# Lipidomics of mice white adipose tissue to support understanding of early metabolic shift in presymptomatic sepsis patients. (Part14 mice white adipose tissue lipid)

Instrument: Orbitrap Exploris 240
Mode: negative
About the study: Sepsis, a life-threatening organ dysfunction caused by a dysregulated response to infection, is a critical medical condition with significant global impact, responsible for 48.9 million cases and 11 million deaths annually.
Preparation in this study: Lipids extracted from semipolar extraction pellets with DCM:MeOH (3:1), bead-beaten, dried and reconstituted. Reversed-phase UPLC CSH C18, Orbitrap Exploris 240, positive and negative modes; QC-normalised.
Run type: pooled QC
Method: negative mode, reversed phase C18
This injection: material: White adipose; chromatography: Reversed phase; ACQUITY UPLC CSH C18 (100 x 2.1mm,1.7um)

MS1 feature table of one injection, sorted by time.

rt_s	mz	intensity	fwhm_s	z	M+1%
406	231.932	5.1e5	3	-	-
406	205.988	4.0e5	3	-	-
406	1112.095	3.6e5	3	-	-
406	1096.219	8.8e5	6	-	-
406	789.143	3.6e5	15	-	-
407	1043.171	4.5e5	8	1	78
408	694.481	3.5e6	7	1	42
408	854.136	3.9e5	7	-	-
409	962.080	3.2e6	5	1	78
409	952.051	2.2e6	5	1	74
409	968.102	1.7e6	29	-	-
409	880.154	3.7e5	5	1	78
410	815.553	8.2e5	8	1	47
410	799.138	8.0e5	17	-	-
410	853.136	4.9e5	7	-	-
410	855.132	4.3e5	7	1	77
410	942.027	4.0e5	6	1	86
410	933.127	2.2e6	8	1	69
410	944.019	4.7e5	7	1	74
410	877.524	4.5e5	8	1	44
411	969.102	1.0e6	25	1	82
411	826.560	5.6e5	10	1	56
412	909.549	8.7e5	7	1	54
413	929.132	2.1e6	12	1	89
413	738.507	9.6e5	7	1	45
413	1036.097	5.1e5	18	1	85
413	918.547	4.5e5	8	1	58
414	1038.078	2.4e6	12	1	90
414	956.150	1.8e6	10	1	85
414	801.129	8.8e5	19	1	74
414	875.145	8.6e5	12	-	-
414	983.049	4.7e5	7	1	97
414	992.067	3.4e5	6	1	93
416	1011.128	2.2e6	12	1	55
416	1028.050	3.7e6	11	1	88
416	1020.019	2.0e6	9	1	72
416	1018.022	1.6e6	9	1	82
417	1057.046	3.8e5	6	-	-
417	1145.090	3.4e5	7	-	-
418	1146.092	4.1e5	7	1	101
418	1055.047	3.4e5	7	1	106
420	750.529	8.5e5	9	1	40
421	1096.035	3.4e5	12	-	-
421	1102.068	9.4e5	11	1	89
421	1026.068	7.3e5	16	1	91
421	1094.037	5.1e5	12	-	-
422	720.497	6.5e5	24	-	-
422	1092.039	3.6e5	10	-	-
423	967.173	1.1e6	21	1	88
423	1112.096	4.8e5	11	1	87
423	1104.067	1.0e6	12	1	71
423	1083.148	6.7e5	12	1	76
423	1095.037	3.8e5	11	-	-
424	782.638	1.3e6	9	1	47
424	878.125	1.2e6	23	-	-
424	879.124	1.1e6	21	1	48
424	219.845	5.8e5	23	-	-
424	1081.165	4.0e5	14	1	91
424	221.842	3.9e5	21	-	-
425	884.054	3.3e5	16	-	-
425	876.576	8.2e5	14	1	54
426	956.071	1.0e6	21	1	82
427	958.072	1.4e6	21	1	65
427	892.085	4.3e5	20	1	73
429	894.087	4.4e5	30	1	63
429	834.529	2.5e6	9	1	53
430	920.164	4.3e5	12	1	78
431	951.142	3.9e5	7	1	88
432	888.059	2.0e6	9	1	62
432	297.047	1.6e6	22	-	-
432	886.060	1.5e6	10	1	66
432	670.482	6.0e5	12	1	44
432	743.193	3.8e5	7	1	64
433	916.146	3.7e6	9	-	-
433	918.146	2.1e6	9	-	-
433	815.232	1.3e6	7	1	71
433	859.198	8.0e5	10	1	74
433	957.104	4.4e5	7	-	-
433	956.108	4.0e5	7	-	-
433	814.235	3.7e5	6	-	-
433	745.118	3.7e5	7	-	-
433	372.066	3.4e5	21	-	-
433	999.128	4.2e5	8	1	94
433	853.135	4.2e5	9	-	-
434	863.162	3.5e6	6	1	79
434	727.107	2.2e6	8	1	71
434	854.140	5.0e5	7	-	-
434	958.095	4.0e5	5	-	-
435	917.147	2.6e6	10	-	-
435	919.145	1.0e6	10	-	-
435	855.135	5.0e5	9	1	78
435	572.490	3.5e5	7	1	35
435	803.104	1.4e6	9	1	74
435	844.531	9.0e5	9	1	46
435	930.199	6.2e5	9	1	77
435	892.191	5.2e5	10	-	-
435	922.170	4.2e5	12	1	44
435	901.245	3.9e5	10	-	-
435	904.121	3.8e5	20	1	84
436	931.144	6.6e5	10	1	73
436	732.497	5.8e5	8	1	47
436	906.502	5.1e5	8	1	49
436	952.052	4.7e5	10	1	71
436	802.127	3.8e5	8	-	-
437	1028.054	3.5e5	7	1	97
438	1010.142	4.5e5	8	-	-
438	963.076	3.4e5	10	-	-
439	801.126	4.4e5	9	-	-
439	1038.080	3.9e5	8	1	80
440	956.069	4.0e5	6	1	81
441	953.536	4.8e5	8	1	60
441	1027.231	7.4e5	6	1	89
441	1095.219	4.7e5	8	1	95
442	371.066	1.1e6	20	-	-
442	976.132	1.0e6	14	1	76
443	762.508	3.1e6	8	1	54
444	803.196	2.5e6	9	1	73
444	956.517	5.9e5	9	1	55
444	871.184	4.9e5	8	1	69
444	889.251	4.9e5	7	1	82
444	902.115	3.7e5	10	1	79
444	992.067	3.4e5	8	1	79
444	894.547	1.0e6	9	1	51
444	980.134	5.4e5	10	1	68
444	892.085	4.5e5	12	-	-
446	206.973	3.6e6	12	1	5
446	967.174	8.0e5	8	-	-
446	256.955	5.4e5	15	-	-
446	880.122	5.1e5	6	1	46
446	670.481	8.7e5	12	1	43
446	968.174	7.9e5	8	1	96
447	210.950	6.1e5	14	-	-
447	221.025	5.4e5	12	-	-
447	221.842	3.4e5	13	-	-
448	746.512	5.0e5	9	-	-
448	219.845	4.7e5	14	-	-
448	1043.173	5.2e5	23	1	92
449	607.139	3.5e5	8	-	-
450	720.496	7.5e5	12	1	55
452	931.108	9.9e5	9	-	-
452	912.029	5.6e5	10	1	69
454	920.082	1.4e6	8	1	60
454	952.181	7.0e5	12	-	-
454	1000.089	6.0e5	7	1	77
454	853.135	6.0e5	10	1	79
454	958.053	2.3e6	8	1	65
454	968.086	2.1e6	10	1	72
454	203.087	1.4e6	10	-	-
454	861.183	1.1e6	10	1	73
454	731.104	7.2e5	8	1	38
454	945.081	6.2e5	5	1	76
454	982.088	6.1e5	10	-	-
455	653.087	1.9e6	8	1	60
455	952.050	1.8e6	9	1	75
455	671.100	1.6e6	8	1	54
455	860.184	1.2e6	10	-	-
455	811.128	1.0e6	8	1	57
455	892.173	1.0e6	8	-	-
455	942.020	8.1e5	7	1	65
455	747.515	8.1e5	10	1	39
455	822.152	5.4e5	6	-	-
455	203.074	4.9e5	14	-	-
455	521.083	4.6e5	10	-	-
455	919.207	3.7e5	8	-	-
455	859.184	1.2e6	10	-	-
455	854.579	6.7e5	8	-	-
455	861.548	5.3e5	5	-	-
455	984.087	4.7e5	6	1	74
455	973.077	4.5e5	6	-	-
455	201.071	4.0e5	7	-	-
456	852.575	3.4e6	12	-	-
456	951.180	1.9e6	12	-	-
456	749.580	1.2e6	8	1	44
456	946.157	6.2e5	9	-	-
456	983.089	4.6e5	10	-	-
456	856.133	4.4e5	8	-	-
456	858.187	4.1e5	9	-	-
457	954.049	1.9e6	9	1	50
457	821.152	1.5e6	8	-	-
457	953.121	1.3e6	23	1	88
457	567.087	5.3e5	8	1	55
457	957.050	5.0e5	6	-	-
457	946.019	4.9e5	7	-	-
457	880.152	4.5e5	6	1	65
457	788.523	2.7e6	8	1	55
457	930.113	1.5e6	10	-	-
457	580.495	6.8e5	8	1	60
458	853.579	1.7e6	11	-	-
458	962.085	9.0e5	4	1	80
458	855.133	4.9e5	10	-	-
459	957.121	3.9e5	16	-	-
460	810.528	1.9e6	10	1	53
460	686.151	8.6e5	7	1	66
461	685.151	1.1e6	9	-	-
461	877.118	6.9e5	4	1	85
461	507.049	6.3e5	7	-	-
461	834.565	6.0e5	10	1	59
461	880.121	3.9e5	5	-	-
461	854.522	3.8e5	8	1	43
461	1044.174	3.4e5	6	-	-
